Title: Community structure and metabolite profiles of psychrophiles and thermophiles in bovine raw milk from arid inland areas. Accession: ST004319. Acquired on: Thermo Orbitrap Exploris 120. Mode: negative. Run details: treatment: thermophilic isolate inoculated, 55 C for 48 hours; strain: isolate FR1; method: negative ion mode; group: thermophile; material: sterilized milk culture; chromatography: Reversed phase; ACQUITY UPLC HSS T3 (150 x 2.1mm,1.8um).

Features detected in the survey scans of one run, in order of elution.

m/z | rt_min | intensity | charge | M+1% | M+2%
237.872 | 3.85 | 4.4e4 | - | - | -
172.958 | 3.85 | 4.3e4 | - | - | -
267.092 | 3.86 | 5.4e4 | - | - | -
359.081 | 3.86 | 2.4e5 | 1 | 23 | 3
183.005 | 3.86 | 4.1e4 | - | - | -
427.033 | 3.86 | 3.5e4 | 1 | 28 | -
373.136 | 3.86 | 2.8e4 | - | - | -
389.114 | 3.86 | 2.6e4 | - | - | -
274.882 | 3.86 | 2.5e4 | - | - | -
238.871 | 3.87 | 4.7e4 | - | - | -
240.871 | 3.88 | 6.5e4 | - | - | -
242.874 | 3.88 | 2.8e4 | - | - | -
196.911 | 3.88 | 3.3e4 | - | - | -
220.021 | 3.89 | 7.7e4 | 2 | 29 | -
225.081 | 3.89 | 2.7e4 | - | - | -
196.904 | 3.89 | 1.3e5 | - | - | -
307.087 | 3.89 | 3.2e4 | - | - | -
227.129 | 3.90 | 5.7e4 | - | - | -
117.929 | 3.90 | 1.4e5 | 1 | 10 | -
450.996 | 3.90 | 3.5e4 | 1 | 21 | -
208.935 | 3.91 | 2.5e4 | - | - | -
315.022 | 3.91 | 3.2e4 | - | - | -
325.145 | 3.92 | 5.1e4 | 1 | 20 | -
631.320 | 3.92 | 2.6e4 | - | - | -
356.925 | 3.92 | 2.4e4 | - | - | -
185.119 | 3.92 | 1.9e5 | 1 | 9 | -
288.937 | 3.92 | 1.4e5 | 1 | 17 | 19
341.074 | 3.92 | 1.1e5 | 1 | 15 | 14
272.960 | 3.92 | 6.5e4 | - | - | -
304.915 | 3.92 | 5.9e4 | - | - | -
513.331 | 3.93 | 2.2e5 | - | - | -
651.382 | 3.93 | 1.4e5 | 1 | 45 | 20
244.965 | 3.93 | 2.7e4 | - | - | -
647.245 | 3.93 | 2.0e5 | 1 | 46 | 15
567.272 | 3.93 | 1.1e5 | 1 | 26 | -
250.109 | 3.93 | 1.0e5 | 1 | 14 | -
659.351 | 3.93 | 6.3e4 | 1 | 38 | -
587.233 | 3.93 | 5.6e4 | 1 | 32 | 37
565.293 | 3.93 | 3.4e4 | 1 | 27 | -
611.317 | 3.93 | 2.6e4 | 1 | 62 | -
418.895 | 3.94 | 4.1e4 | - | - | -
625.384 | 3.94 | 3.8e4 | 1 | 35 | -
240.125 | 3.94 | 2.8e4 | - | - | -
221.082 | 3.94 | 5.3e4 | 1 | 19 | -
313.112 | 3.94 | 4.0e4 | - | - | -
311.199 | 3.94 | 3.3e4 | - | - | -
118.927 | 3.95 | 3.6e4 | - | - | -
591.326 | 3.95 | 3.5e4 | - | - | -
386.971 | 3.95 | 2.9e4 | 1 | 27 | -
192.912 | 3.95 | 1.4e5 | - | - | -
273.884 | 3.95 | 4.7e4 | - | - | -
177.904 | 3.95 | 4.0e4 | - | - | -
308.993 | 3.95 | 3.6e4 | - | - | -
228.161 | 3.95 | 3.0e4 | - | - | -
272.884 | 3.96 | 2.3e5 | - | - | -
673.366 | 3.96 | 1.3e5 | 1 | 42 | -
374.067 | 3.96 | 5.2e4 | - | - | -
343.086 | 3.97 | 2.8e4 | - | - | -
129.056 | 3.98 | 1.2e5 | - | - | -
491.057 | 3.98 | 8.8e4 | - | - | -
455.150 | 3.98 | 7.2e4 | - | - | -
461.042 | 3.98 | 4.6e4 | - | - | -
455.064 | 3.98 | 6.8e4 | - | - | -
122.025 | 3.98 | 6.0e4 | - | - | -
277.981 | 3.98 | 4.0e4 | - | - | -
227.028 | 3.98 | 2.4e5 | 2 | 18 | -
657.159 | 3.98 | 1.8e5 | - | - | -
392.025 | 3.98 | 1.1e5 | - | - | -
951.289 | 3.98 | 8.9e4 | - | - | -
663.250 | 3.98 | 5.1e4 | - | - | -
185.082 | 3.98 | 4.9e4 | - | - | -
641.182 | 3.99 | 2.8e5 | 1 | 32 | 21
191.057 | 3.99 | 1.5e5 | - | - | -
101.025 | 3.99 | 1.3e5 | - | - | -
507.035 | 3.99 | 1.2e5 | 1 | 27 | -
100.934 | 3.99 | 1.2e5 | - | - | -
518.094 | 3.99 | 1.1e5 | - | - | -
967.267 | 3.99 | 8.9e4 | - | - | -
725.134 | 3.99 | 8.7e4 | - | - | -
182.046 | 3.99 | 7.6e4 | - | - | -
635.351 | 3.99 | 6.7e4 | - | - | -
178.966 | 3.99 | 6.2e4 | - | - | -
144.916 | 3.99 | 5.0e4 | - | - | -
709.157 | 3.99 | 4.6e4 | - | - | -
129.020 | 3.99 | 4.1e4 | - | - | -
667.351 | 3.99 | 2.2e5 | - | - | -
377.090 | 3.99 | 1.0e5 | - | - | -
815.304 | 3.99 | 8.8e4 | - | - | -
675.131 | 3.99 | 6.4e4 | - | - | -
232.020 | 3.99 | 5.6e4 | - | - | -
741.111 | 3.99 | 3.6e4 | - | - | -
525.008 | 3.99 | 3.5e4 | - | - | -
125.025 | 3.99 | 3.0e4 | - | - | -
357.240 | 4.00 | 1.6e5 | - | - | -
445.065 | 4.00 | 4.8e4 | - | - | -
117.020 | 4.00 | 4.4e4 | - | - | -
234.036 | 4.00 | 4.8e4 | - | - | -
197.021 | 4.00 | 4.4e4 | - | - | -
135.895 | 4.00 | 4.2e4 | - | - | -
233.010 | 4.01 | 1.3e5 | 2 | 19 | -
